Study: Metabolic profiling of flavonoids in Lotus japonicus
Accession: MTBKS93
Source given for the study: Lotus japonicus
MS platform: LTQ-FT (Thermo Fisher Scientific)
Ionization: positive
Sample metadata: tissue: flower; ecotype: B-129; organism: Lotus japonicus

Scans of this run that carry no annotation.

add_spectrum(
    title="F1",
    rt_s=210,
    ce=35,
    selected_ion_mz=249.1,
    masses=np.array([101.0, 114.9, 117.0, 173.0, 174.0, 175.0]),
    heights=np.array([7, 31, 9, 100, 5, 7])
)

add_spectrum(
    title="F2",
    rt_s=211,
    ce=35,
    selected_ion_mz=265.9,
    masses=np.array([249.1]),
    heights=np.array([100])
)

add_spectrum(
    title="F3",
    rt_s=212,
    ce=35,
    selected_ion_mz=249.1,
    masses=np.array([101.0, 115.0, 117.0, 173.0, 175.0, 231.0]),
    heights=np.array([5, 30, 11, 100, 7, 4])
)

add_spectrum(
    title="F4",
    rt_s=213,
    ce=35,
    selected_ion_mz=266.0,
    masses=np.array([249.1]),
    heights=np.array([100])
)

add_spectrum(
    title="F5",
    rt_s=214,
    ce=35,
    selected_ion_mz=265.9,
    masses=np.array([249.1]),
    heights=np.array([100])
)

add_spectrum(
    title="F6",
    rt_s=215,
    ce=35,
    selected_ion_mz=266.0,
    masses=np.array([249.1]),
    heights=np.array([100])
)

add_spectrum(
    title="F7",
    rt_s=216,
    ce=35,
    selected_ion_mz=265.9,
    masses=np.array([249.0]),
    heights=np.array([100])
)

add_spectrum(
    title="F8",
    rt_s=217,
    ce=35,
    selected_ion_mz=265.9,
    masses=np.array([249.0]),
    heights=np.array([100])
)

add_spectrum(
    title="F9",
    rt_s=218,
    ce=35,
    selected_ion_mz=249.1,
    masses=np.array([101.1, 114.9, 117.1, 173.0, 174.2, 175.1, 231.0]),
    heights=np.array([6, 31, 11, 100, 5, 4, 5])
)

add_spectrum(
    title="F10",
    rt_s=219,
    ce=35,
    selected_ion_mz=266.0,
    masses=np.array([249.0]),
    heights=np.array([100])
)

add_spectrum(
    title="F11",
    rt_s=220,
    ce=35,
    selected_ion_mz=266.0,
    masses=np.array([249.1]),
    heights=np.array([100])
)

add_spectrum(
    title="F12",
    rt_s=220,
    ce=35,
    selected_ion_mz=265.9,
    masses=np.array([249.0]),
    heights=np.array([100])
)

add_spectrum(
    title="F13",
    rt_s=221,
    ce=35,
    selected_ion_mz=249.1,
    masses=np.array([101.0, 115.0, 117.1, 173.0, 175.0, 231.1]),
    heights=np.array([6, 34, 11, 100, 8, 5])
)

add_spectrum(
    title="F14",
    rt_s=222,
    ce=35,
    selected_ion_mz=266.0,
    masses=np.array([249.0]),
    heights=np.array([100])
)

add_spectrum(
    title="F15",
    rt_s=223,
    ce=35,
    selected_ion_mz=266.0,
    masses=np.array([249.1]),
    heights=np.array([100])
)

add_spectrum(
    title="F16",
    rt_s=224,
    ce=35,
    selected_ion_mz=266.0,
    masses=np.array([249.2]),
    heights=np.array([100])
)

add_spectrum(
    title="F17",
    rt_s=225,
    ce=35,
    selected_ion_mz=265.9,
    masses=np.array([249.1]),
    heights=np.array([100])
)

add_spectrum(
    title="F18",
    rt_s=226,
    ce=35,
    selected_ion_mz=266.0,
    masses=np.array([249.1]),
    heights=np.array([100])
)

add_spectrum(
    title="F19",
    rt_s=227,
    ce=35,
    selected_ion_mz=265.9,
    masses=np.array([249.1]),
    heights=np.array([100])
)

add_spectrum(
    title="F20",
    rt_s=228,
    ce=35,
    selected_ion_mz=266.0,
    masses=np.array([249.1]),
    heights=np.array([100])
)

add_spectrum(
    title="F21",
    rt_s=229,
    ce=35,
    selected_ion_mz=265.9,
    masses=np.array([249.1]),
    heights=np.array([100])
)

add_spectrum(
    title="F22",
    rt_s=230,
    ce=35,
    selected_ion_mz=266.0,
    masses=np.array([249.0]),
    heights=np.array([100])
)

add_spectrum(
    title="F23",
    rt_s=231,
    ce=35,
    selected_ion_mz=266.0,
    masses=np.array([249.1]),
    heights=np.array([100])
)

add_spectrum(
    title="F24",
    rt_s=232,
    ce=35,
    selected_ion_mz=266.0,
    masses=np.array([249.1]),
    heights=np.array([100])
)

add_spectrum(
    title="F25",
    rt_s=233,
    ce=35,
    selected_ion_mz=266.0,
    masses=np.array([249.1]),
    heights=np.array([100])
)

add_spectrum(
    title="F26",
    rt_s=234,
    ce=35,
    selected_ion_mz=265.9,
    masses=np.array([249.1]),
    heights=np.array([100])
)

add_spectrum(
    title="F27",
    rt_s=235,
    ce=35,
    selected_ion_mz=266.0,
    masses=np.array([249.0]),
    heights=np.array([100])
)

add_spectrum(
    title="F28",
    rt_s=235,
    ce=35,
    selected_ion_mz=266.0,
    masses=np.array([249.0]),
    heights=np.array([100])
)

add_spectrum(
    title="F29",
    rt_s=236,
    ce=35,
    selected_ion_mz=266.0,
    masses=np.array([249.1]),
    heights=np.array([100])
)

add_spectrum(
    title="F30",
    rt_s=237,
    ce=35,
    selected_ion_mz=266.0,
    masses=np.array([249.0]),
    heights=np.array([100])
)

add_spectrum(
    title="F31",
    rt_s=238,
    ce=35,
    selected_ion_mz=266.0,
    masses=np.array([249.1]),
    heights=np.array([100])
)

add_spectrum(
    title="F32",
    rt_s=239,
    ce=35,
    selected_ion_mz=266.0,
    masses=np.array([249.0]),
    heights=np.array([100])
)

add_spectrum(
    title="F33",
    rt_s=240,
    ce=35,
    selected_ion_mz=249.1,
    masses=np.array([101.0, 115.0, 117.0, 173.1, 174.2, 175.1, 230.9]),
    heights=np.array([6, 35, 15, 100, 5, 6, 6])
)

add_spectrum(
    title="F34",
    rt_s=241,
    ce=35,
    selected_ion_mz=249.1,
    masses=np.array([101.0, 115.0, 116.9, 173.0, 174.1, 175.1, 231.0]),
    heights=np.array([6, 28, 12, 100, 4, 8, 5])
)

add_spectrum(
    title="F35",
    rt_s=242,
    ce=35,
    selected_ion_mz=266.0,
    masses=np.array([249.0]),
    heights=np.array([100])
)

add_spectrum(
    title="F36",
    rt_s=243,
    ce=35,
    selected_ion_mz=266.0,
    masses=np.array([249.1]),
    heights=np.array([100])
)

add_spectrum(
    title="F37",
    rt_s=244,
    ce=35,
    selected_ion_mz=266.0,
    masses=np.array([249.0]),
    heights=np.array([100])
)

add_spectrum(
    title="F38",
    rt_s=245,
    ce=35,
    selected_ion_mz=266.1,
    masses=np.array([249.1]),
    heights=np.array([100])
)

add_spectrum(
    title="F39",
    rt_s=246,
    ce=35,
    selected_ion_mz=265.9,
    masses=np.array([234.2, 249.1]),
    heights=np.array([4, 100])
)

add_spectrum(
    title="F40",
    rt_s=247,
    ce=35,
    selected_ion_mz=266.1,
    masses=np.array([234.1, 249.0]),
    heights=np.array([4, 100])
)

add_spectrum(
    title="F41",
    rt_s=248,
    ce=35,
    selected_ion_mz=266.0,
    masses=np.array([234.2, 249.1]),
    heights=np.array([7, 100])
)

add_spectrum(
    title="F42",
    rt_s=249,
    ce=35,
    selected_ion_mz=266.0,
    masses=np.array([234.1, 249.1]),
    heights=np.array([6, 100])
)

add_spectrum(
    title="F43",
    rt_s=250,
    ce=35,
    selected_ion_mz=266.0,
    masses=np.array([234.2, 249.1]),
    heights=np.array([6, 100])
)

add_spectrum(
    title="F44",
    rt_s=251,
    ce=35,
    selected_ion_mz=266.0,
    masses=np.array([234.1, 249.0]),
    heights=np.array([5, 100])
)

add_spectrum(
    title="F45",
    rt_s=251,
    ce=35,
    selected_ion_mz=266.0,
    masses=np.array([234.2, 249.0]),
    heights=np.array([6, 100])
)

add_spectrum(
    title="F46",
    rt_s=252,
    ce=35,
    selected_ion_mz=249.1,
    masses=np.array([101.0, 114.9, 116.9, 173.0, 174.0, 175.0, 231.0]),
    heights=np.array([6, 32, 13, 100, 4, 6, 6])
)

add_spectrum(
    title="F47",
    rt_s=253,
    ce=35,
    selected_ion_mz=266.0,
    masses=np.array([234.2, 249.1]),
    heights=np.array([5, 100])
)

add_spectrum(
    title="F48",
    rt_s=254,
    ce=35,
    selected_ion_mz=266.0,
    masses=np.array([234.1, 249.0]),
    heights=np.array([6, 100])
)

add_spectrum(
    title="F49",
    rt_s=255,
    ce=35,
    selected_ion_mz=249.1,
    masses=np.array([101.0, 115.0, 117.0, 173.0, 174.1, 175.1, 231.0]),
    heights=np.array([6, 30, 13, 100, 4, 6, 5])
)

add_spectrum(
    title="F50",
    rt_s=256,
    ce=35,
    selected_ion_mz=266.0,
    masses=np.array([234.1, 249.1]),
    heights=np.array([5, 100])
)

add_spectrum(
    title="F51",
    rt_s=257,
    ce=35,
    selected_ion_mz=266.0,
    masses=np.array([234.2, 249.0]),
    heights=np.array([6, 100])
)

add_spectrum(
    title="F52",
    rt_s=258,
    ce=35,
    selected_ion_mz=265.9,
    masses=np.array([234.2, 249.0]),
    heights=np.array([7, 100])
)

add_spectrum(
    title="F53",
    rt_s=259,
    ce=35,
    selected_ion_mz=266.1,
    masses=np.array([234.1, 249.1]),
    heights=np.array([6, 100])
)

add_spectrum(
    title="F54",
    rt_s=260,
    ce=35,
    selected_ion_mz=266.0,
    masses=np.array([234.1, 249.0]),
    heights=np.array([6, 100])
)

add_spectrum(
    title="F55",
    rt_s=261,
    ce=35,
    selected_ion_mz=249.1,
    masses=np.array([101.0, 115.0, 117.2, 173.0, 174.1, 175.1, 231.2]),
    heights=np.array([5, 33, 10, 100, 5, 8, 4])
)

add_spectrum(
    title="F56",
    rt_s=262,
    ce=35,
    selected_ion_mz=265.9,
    masses=np.array([234.1, 249.1]),
    heights=np.array([6, 100])
)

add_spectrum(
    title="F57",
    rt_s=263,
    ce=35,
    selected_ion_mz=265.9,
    masses=np.array([234.2, 249.0]),
    heights=np.array([7, 100])
)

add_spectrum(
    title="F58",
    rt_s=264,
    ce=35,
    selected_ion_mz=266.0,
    masses=np.array([234.2, 249.0]),
    heights=np.array([7, 100])
)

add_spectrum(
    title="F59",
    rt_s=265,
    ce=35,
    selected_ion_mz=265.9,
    masses=np.array([234.2, 249.1]),
    heights=np.array([5, 100])
)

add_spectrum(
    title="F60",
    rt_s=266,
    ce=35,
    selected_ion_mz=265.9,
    masses=np.array([249.0]),
    heights=np.array([100])
)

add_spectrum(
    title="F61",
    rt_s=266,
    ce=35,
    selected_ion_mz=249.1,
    masses=np.array([101.0, 115.1, 117.1, 173.0, 175.0, 231.1]),
    heights=np.array([6, 35, 13, 100, 7, 5])
)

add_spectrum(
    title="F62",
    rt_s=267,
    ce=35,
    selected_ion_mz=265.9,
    masses=np.array([249.0]),
    heights=np.array([100])
)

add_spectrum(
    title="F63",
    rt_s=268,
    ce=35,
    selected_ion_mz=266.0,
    masses=np.array([249.0]),
    heights=np.array([100])
)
